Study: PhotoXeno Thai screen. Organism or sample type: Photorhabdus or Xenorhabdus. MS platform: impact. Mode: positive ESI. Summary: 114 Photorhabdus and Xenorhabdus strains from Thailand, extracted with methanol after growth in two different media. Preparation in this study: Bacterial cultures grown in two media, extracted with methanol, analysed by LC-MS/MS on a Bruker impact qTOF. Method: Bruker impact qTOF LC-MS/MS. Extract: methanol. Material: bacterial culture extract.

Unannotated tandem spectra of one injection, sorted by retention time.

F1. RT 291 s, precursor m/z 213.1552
strong (>30%): 129.068 98.059 156.080 114.091 138.127 154.073
medium (5-30%): 183.150 128.062 211.143 112.027 110.059 130.071 106.066 115.052 144.080 95.059 153.065 169.087

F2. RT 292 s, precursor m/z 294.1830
strong (>30%): 253.166 188.070 159.092 270.192 130.064
medium (5-30%): 225.171 185.103 112.086 205.097 271.184 146.059 288.203 254.169 132.080 157.108 189.074 170.060 115.086

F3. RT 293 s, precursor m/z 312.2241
strong (>30%): 114.090
medium (5-30%): 142.086 116.016 134.027 213.161 162.037 185.165 110.070 190.033 120.079 115.093 171.149 130.064 107.048
weak (<5%): 196.133 131.048 188.176 100.111

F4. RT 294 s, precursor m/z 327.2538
strong (>30%): 114.090 171.149 142.085 312.228
medium (5-30%): 118.068 199.144 213.163 230.197 185.165 188.176 172.152 131.129 313.231 115.094 143.089 217.137 196.133 301.260

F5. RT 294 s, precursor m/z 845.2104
strong (>30%): 348.070 136.061
medium (5-30%): 349.073 540.035
weak (<5%): 845.214 137.063 410.026 97.027

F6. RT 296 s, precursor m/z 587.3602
strong (>30%): 585.287
medium (5-30%): 587.365 583.294 136.075 120.080 136.060 177.114 253.166 261.123 584.295 334.763 213.122 129.070 131.069 456.370
weak (<5%): 310.211 133.085 230.113

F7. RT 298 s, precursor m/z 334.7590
strong (>30%): 114.090 142.086 213.160 326.245 185.165
medium (5-30%): 230.197 334.763 327.248 115.094 143.089 214.164 131.128
weak (<5%): 100.074 186.168 188.176 196.134 227.176

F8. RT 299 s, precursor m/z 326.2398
strong (>30%): 114.091 128.106 196.093 142.085
medium (5-30%): 126.101 104.052 159.044 185.165 118.068 130.064 215.107 146.059 107.047 120.079 232.133 149.059 150.057 181.087

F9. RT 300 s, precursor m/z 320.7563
strong (>30%): 100.111 114.090 142.086 227.175
medium (5-30%): 188.176 128.106 213.159 156.102 320.760 185.164 301.261 199.181 101.114 157.137 171.149 143.089 196.133
weak (<5%): 210.149

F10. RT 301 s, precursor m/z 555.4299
strong (>30%): 210.113 252.134
medium (5-30%): 104.052 399.048 128.105 150.058 211.145 183.148 156.101 229.156 553.332 120.079 555.431 270.182 211.117 149.071 406.250 326.243

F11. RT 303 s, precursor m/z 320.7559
strong (>30%): 142.086 114.090 100.111 213.160
medium (5-30%): 227.176 320.760 185.165 202.192 318.165 188.176 128.106 156.101 196.133 143.089 315.275 301.260 199.180 220.168

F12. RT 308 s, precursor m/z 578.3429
strong (>30%): 357.171 576.303 479.113 226.154 578.346
medium (5-30%): 150.057 379.247 341.774 495.189 159.092 130.086 171.063 390.669 327.134 414.212 255.134 574.325 575.193

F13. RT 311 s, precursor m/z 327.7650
strong (>30%): 100.111 114.090 142.085 128.106 156.101
medium (5-30%): 227.175 188.176 199.180 327.769 196.094 213.160 133.085 202.192 241.191 171.149 187.133 234.184 143.088

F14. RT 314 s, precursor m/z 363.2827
strong (>30%): 142.086 114.090 326.244 213.160 188.176 185.165 363.287
medium (5-30%): 327.247 287.244 143.089 214.163 133.085 171.149 227.175 115.094
weak (<5%): 312.229 220.168 99.043

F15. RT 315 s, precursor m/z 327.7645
strong (>30%): 100.111 114.090 142.086 128.106
medium (5-30%): 156.102 227.175 188.176 213.160 202.192 327.767 241.192 210.148 326.243 185.166 199.180 101.114 315.274 234.182

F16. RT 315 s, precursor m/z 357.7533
strong (>30%): 100.111 114.091 142.086 118.068 133.085 213.160 134.026
medium (5-30%): 185.165 326.243 343.282 144.077 122.064 111.043 128.107 199.181 227.177 99.043 357.756

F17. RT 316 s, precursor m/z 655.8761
strong (>30%): 647.368 647.867 650.828 648.372 651.328 655.883 241.155
medium (5-30%): 312.193 651.828 628.828 625.370 652.334 133.060 255.171 648.869 320.160 653.336 626.375

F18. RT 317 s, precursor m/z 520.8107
strong (>30%): 379.247 238.145 391.238 440.771 135.088 294.183 341.773
medium (5-30%): 379.748 138.066 342.273 197.129 465.281 504.166 133.086 280.164 442.780 368.115 441.292

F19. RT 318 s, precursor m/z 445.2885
strong (>30%): 161.107 266.139 136.061 156.101 248.128
medium (5-30%): 128.106 232.135 215.107 250.143 387.238 132.080 165.055 445.290 268.154 175.039 441.187 249.113 249.131

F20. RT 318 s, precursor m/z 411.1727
strong (>30%): 409.219 302.148 411.177 385.245 308.171 384.237 379.246 409.161 133.085 385.748 392.755 231.143 211.143
medium (5-30%): 245.139 305.097 188.069 393.762 393.248

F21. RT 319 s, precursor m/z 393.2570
strong (>30%): 393.261
medium (5-30%): 216.102 159.092
weak (<5%): 233.129 126.102 133.085 376.236 384.747 300.205 217.105 99.043 256.214 166.087 253.166 115.085 177.111 284.209 239.186

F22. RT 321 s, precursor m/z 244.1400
strong (>30%): 131.048 103.053
medium (5-30%): 129.069 157.065 120.078 104.057 128.062 132.052 106.064 115.053 174.092 154.073 98.060
weak (<5%): 123.004 105.058 132.081 105.042 121.074

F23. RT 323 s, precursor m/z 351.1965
strong (>30%): 100.111 114.090 142.086
medium (5-30%): 343.281 128.106 227.177 199.181 156.101 340.261 348.779 213.162 230.198 101.114 185.164
weak (<5%): 344.285 349.279 244.213 241.191

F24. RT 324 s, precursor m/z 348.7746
strong (>30%): 100.111 114.090 142.086
medium (5-30%): 343.281 348.779 128.106 340.260 199.181 227.176 156.101 213.162 230.197 185.165 244.213 101.114
weak (<5%): 344.285 241.191 131.129

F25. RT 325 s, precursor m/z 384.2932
strong (>30%): 326.244 213.161 185.165 114.091 142.086
medium (5-30%): 384.297 329.266 327.248 278.221 230.198 348.779 312.232 214.163 133.085 186.168 171.150 381.198
weak (<5%): 196.133

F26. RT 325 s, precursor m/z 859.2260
strong (>30%): 348.070 136.061
medium (5-30%): 349.073 540.035 859.229 410.027
weak (<5%): 137.064 647.225 97.027

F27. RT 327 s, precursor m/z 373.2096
strong (>30%): 142.085 114.091 326.243 213.159
medium (5-30%): 188.176 370.294 185.165 370.795 227.175 100.111 340.258 143.089 327.248 171.148 301.261 133.085 371.294 199.181

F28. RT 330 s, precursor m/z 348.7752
strong (>30%): 100.111
medium (5-30%): 114.090 142.086 340.261 348.779 128.106 227.177 199.181 213.160 185.164 156.102 343.282 101.114 244.213
weak (<5%): 326.244 341.263 131.128

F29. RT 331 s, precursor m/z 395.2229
strong (>30%): 392.253 393.245 392.755 133.086 144.076 299.213 300.203 166.090
medium (5-30%): 177.112 159.092 188.070 300.705 299.714 188.102 205.097 221.139 362.729 383.735

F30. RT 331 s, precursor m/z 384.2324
strong (>30%): 134.026
medium (5-30%): 133.085 173.042 165.999
weak (<5%): 102.066 124.080 135.029 177.112 136.023 326.244 142.086 384.238 155.097 114.090 146.093 148.972 213.160

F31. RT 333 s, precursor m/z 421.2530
strong (>30%): 133.085 144.076 166.090 134.027
medium (5-30%): 177.112 188.103 250.144 149.023 404.182 421.259 378.729 419.227 404.254 210.115 221.138 215.106 155.070 111.043

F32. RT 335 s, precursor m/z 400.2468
strong (>30%): 400.251
medium (5-30%): 307.211 307.712
weak (<5%): 188.071 159.092 205.097 251.170 213.135 196.108 253.166 308.214 109.075 129.101 134.027 343.245 298.223 112.086 370.728

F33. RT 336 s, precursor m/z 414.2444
strong (>30%): 392.254 392.755
medium (5-30%): 245.138 299.214 133.085 414.248 144.076 134.026 129.054 166.090 177.112 227.128 149.070 188.103 393.255 135.100 299.716 111.043

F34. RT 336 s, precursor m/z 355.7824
strong (>30%): 100.111
medium (5-30%): 128.106 156.101 114.091 142.086 354.276 227.176 355.786 199.181 101.114 340.261 241.191
weak (<5%): 343.282 244.213 354.135 213.196 308.129 185.165

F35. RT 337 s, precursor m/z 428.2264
strong (>30%): 424.208 250.144 425.211 407.182 232.133
medium (5-30%): 215.107 251.147 408.185 428.230 390.156 274.071 233.118 426.213 233.136 406.196 175.071 371.160 348.145

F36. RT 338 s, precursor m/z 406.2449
strong (>30%): 245.138 385.245 133.085 385.746 292.206 250.144 314.202
medium (5-30%): 129.054 232.133 227.128 111.043 177.112 124.080 149.070 189.134 215.106 265.155 102.067

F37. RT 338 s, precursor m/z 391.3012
strong (>30%): 326.244 100.111 213.161 185.165 340.258 114.091 142.085 383.229 391.304 120.080 149.022 378.731 227.176
medium (5-30%): 259.077 134.025 260.079 199.180 387.152

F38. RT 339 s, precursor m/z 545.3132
strong (>30%): 326.245 133.086 213.158 187.143 142.085
medium (5-30%): 541.242 217.107 426.245 365.264 364.766 155.070 215.138 327.247 545.316 188.162 177.112 214.162 239.149

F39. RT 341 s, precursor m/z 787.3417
strong (>30%): 425.191
medium (5-30%): 426.195 250.144 407.181 232.133
weak (<5%): 427.197 408.168 251.147 215.106

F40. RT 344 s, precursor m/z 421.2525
strong (>30%): 250.144 232.133 407.181
medium (5-30%): 215.107 408.166 390.155 233.117 251.147 274.071 176.056 159.044
weak (<5%): 372.144 149.059 176.069 348.144 158.045 330.134 175.071

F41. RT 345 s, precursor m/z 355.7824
strong (>30%): 100.111
medium (5-30%): 128.106 199.181 114.091 156.102 244.214 142.085 101.114 340.260 354.277 227.177
weak (<5%): 114.127 118.070 241.193 228.180 353.208 202.189

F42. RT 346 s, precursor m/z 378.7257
strong (>30%): 378.730 285.690
medium (5-30%): 229.148 286.192 188.070 220.143 159.092
weak (<5%): 300.202 170.092 233.163 205.097 286.693 115.085 256.166 95.059 255.181 195.149 282.192

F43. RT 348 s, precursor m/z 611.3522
strong (>30%): 133.085 177.112
medium (5-30%): 611.359 283.175 195.124 239.148 221.137 331.174 287.148 155.070 327.203 243.124 375.200 199.097 95.048 134.089 371.227 131.070

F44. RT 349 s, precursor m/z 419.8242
strong (>30%): 250.144 232.133 407.181
medium (5-30%): 215.107 408.165 233.117 390.154 326.244 274.071
weak (<5%): 159.044 176.056 176.070 149.059 372.144 175.071 348.145 158.045 330.134

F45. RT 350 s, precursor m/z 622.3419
strong (>30%): 133.086 397.246 349.185 177.113
medium (5-30%): 217.105 232.134 335.143 371.226 618.332 481.262 437.233 618.832 425.197 111.044 261.131 421.256 157.065 412.260

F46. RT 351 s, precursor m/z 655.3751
strong (>30%): 133.085 177.112
medium (5-30%): 652.343 221.138 239.149 155.069 287.149 175.096 95.048 283.176 243.122 195.123 131.070 331.174 199.095 113.058 111.043
weak (<5%): 134.089

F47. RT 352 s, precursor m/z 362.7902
strong (>30%): 100.111
medium (5-30%): 128.106 156.102 354.277 362.794 101.114 227.177 199.180 114.090 241.191
weak (<5%): 213.197 142.085 244.214 357.299 361.244 129.109 217.106 359.227

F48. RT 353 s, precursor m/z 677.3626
strong (>30%): 677.364
medium (5-30%): 133.085 177.112 674.355
weak (<5%): 674.863 666.875 666.371 221.138 675.378 131.070 243.123 155.070 199.096 287.150 283.176 349.184 134.089 175.097

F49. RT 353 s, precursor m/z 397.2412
strong (>30%): 100.111 306.222 397.247 326.244 142.086 213.159 340.260 114.090 185.166 227.177 157.065 304.205
medium (5-30%): 188.070 306.724 205.098 327.246 228.180 134.027

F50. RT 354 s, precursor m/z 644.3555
strong (>30%): 133.085 407.181 444.253 644.356
medium (5-30%): 177.112 425.195 430.253 393.207 408.184 435.295 435.795 102.053 481.262 334.138 175.095 287.147 422.755 312.155

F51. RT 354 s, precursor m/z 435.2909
strong (>30%): 435.295 431.254 143.117 171.112 413.277 431.755 133.086
medium (5-30%): 213.159 270.181 275.172 413.778 388.256 185.165 415.246 177.112 129.101 258.145 312.228

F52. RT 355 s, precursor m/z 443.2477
strong (>30%): 398.253 422.255 398.755 422.756 305.214
medium (5-30%): 423.257 399.256 329.215 305.715 188.070 159.092 205.097 150.091
weak (<5%): 368.729 421.257 389.740 329.716 423.759

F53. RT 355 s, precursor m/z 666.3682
strong (>30%): 133.085 422.255 444.251 666.370 398.253 444.752 177.112 422.756
medium (5-30%): 393.211 398.756 437.237 349.182 525.289 445.252 481.261 423.255 305.157 144.076

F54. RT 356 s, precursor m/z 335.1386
strong (>30%): 157.064 120.081 129.069
medium (5-30%): 181.063 119.083 158.064 179.964 171.150 173.041 134.955 128.062 115.052 142.092 188.070 101.949 213.163 186.069 120.965

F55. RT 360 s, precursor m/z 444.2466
strong (>30%): 326.244 213.160
medium (5-30%): 185.164 442.350 327.247 114.091 142.086 422.257 398.253 334.764 439.328 423.258 422.758 214.164 441.299 230.198 440.840 444.248

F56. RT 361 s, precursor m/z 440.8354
strong (>30%): 326.244 213.159
medium (5-30%): 185.164 327.246 142.085 422.255 398.253 439.328 114.090 334.762 440.838 316.058 422.757 343.281
weak (<5%): 214.164 230.198 157.064 134.025

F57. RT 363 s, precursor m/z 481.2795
strong (>30%): 133.085 177.112
medium (5-30%): 481.283 221.138 239.148 283.175 477.275 195.122 477.775 134.089 415.254 371.228 113.059 327.200 459.279 175.096 287.149 155.098

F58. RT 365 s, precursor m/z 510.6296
strong (>30%): 133.085 177.112
medium (5-30%): 281.113 497.212 217.107 221.138 173.080 415.254 219.076 387.175 239.147 327.203 195.122 107.069 459.282 131.069 437.235 283.176

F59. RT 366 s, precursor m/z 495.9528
strong (>30%): 133.085 177.112
medium (5-30%): 495.959 221.138 239.149 283.176 131.069 242.151 327.201 195.124 415.253 134.089 371.229 113.059 175.097 459.280
weak (<5%): 155.069 111.043

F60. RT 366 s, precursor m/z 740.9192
strong (>30%): 133.085 177.112
medium (5-30%): 221.138 131.069 283.175 327.201 175.097 239.149 113.058 371.226 331.175 134.087 419.228
weak (<5%): 287.149 178.114 375.199 195.123 415.253

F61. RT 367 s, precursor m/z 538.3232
strong (>30%): 133.085 177.112
medium (5-30%): 392.170 374.160 525.190 415.254 155.069 131.070 221.139 404.253 239.148 523.264 134.026 437.234 371.226 518.278 134.089
weak (<5%): 327.201

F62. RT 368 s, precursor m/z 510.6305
strong (>30%): 133.085 177.112
medium (5-30%): 281.113 497.213 217.108 493.217 387.176 365.171 221.138 219.076 283.175 239.149 173.081 155.069 195.122 415.253 327.201 113.059

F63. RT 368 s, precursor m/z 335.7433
strong (>30%): 171.149 260.197 147.112 185.165 213.160 199.144 129.101
medium (5-30%): 130.085 261.200 312.228 172.152 186.168 214.163 159.081 242.187 200.147
weak (<5%): 131.086 143.152

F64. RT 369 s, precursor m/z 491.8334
strong (>30%): 491.837 185.128
medium (5-30%): 284.196 388.255 133.085 256.202 383.266 213.160 275.172 487.324 258.145 355.270 131.117 147.112 177.112 143.117 257.161
weak (<5%): 312.228

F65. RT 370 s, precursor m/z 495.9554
strong (>30%): 492.338 131.048 368.034 350.024 491.838 133.085 492.839
medium (5-30%): 278.038 351.029 185.129 177.113 203.986 369.040 284.197 493.340 306.033 132.052 388.257

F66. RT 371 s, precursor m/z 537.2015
strong (>30%): 537.205 133.085
medium (5-30%): 533.211 131.048 534.214 177.112 155.070 111.043 173.081 217.107
weak (<5%): 535.221 113.059 131.069 405.162 99.042 134.088 95.048 102.066

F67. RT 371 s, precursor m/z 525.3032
strong (>30%): 133.085 177.112
medium (5-30%): 525.310 221.138 283.175 415.252 335.059 239.149 134.089 131.070 371.226 353.071 175.097 327.202 155.070 195.123 265.165 155.099

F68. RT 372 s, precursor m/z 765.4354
strong (>30%): 133.085 177.112
medium (5-30%): 343.162 404.253 134.089 221.137 344.167 131.070 327.203 239.147 385.204 375.202 265.165 95.048 379.244 371.227 283.177 195.121

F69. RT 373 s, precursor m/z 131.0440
strong (>30%): 103.053
medium (5-30%): 105.044 95.048 102.045 104.056
weak (<5%): 106.047

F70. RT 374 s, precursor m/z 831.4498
strong (>30%): 831.454
medium (5-30%): 133.085 177.112
weak (<5%): 828.973 829.474 820.462 131.069 437.235 134.088 175.096 525.291 820.965 393.210 481.262 826.532 827.538 569.312 287.149

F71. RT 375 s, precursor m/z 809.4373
strong (>30%): 809.441 133.085 177.112
medium (5-30%): 131.070 175.097 221.139 806.966 265.163 327.201 134.089
weak (<5%): 371.229 113.058 283.177 239.149 287.148 201.113 155.071 331.175

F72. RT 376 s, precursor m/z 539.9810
strong (>30%): 133.085 177.112
medium (5-30%): 221.139 539.986 283.176 537.204 371.227 415.253 195.123 459.280 327.201 239.149 155.099 131.070 131.049 498.075 350.023 155.070

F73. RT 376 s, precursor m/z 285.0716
strong (>30%): 173.060 201.055
medium (5-30%): 220.088 192.092 267.066 239.070 211.075 131.049 191.085 103.053 174.062 202.058 188.995 98.983 132.973 221.091 158.990 199.075

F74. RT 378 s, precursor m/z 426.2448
strong (>30%): 426.248 404.253
medium (5-30%): 404.755 250.144 333.209 157.064 311.213 422.256 398.253 422.756 398.754 188.070 232.134 265.130 333.709 407.181
weak (<5%): 159.092 215.106
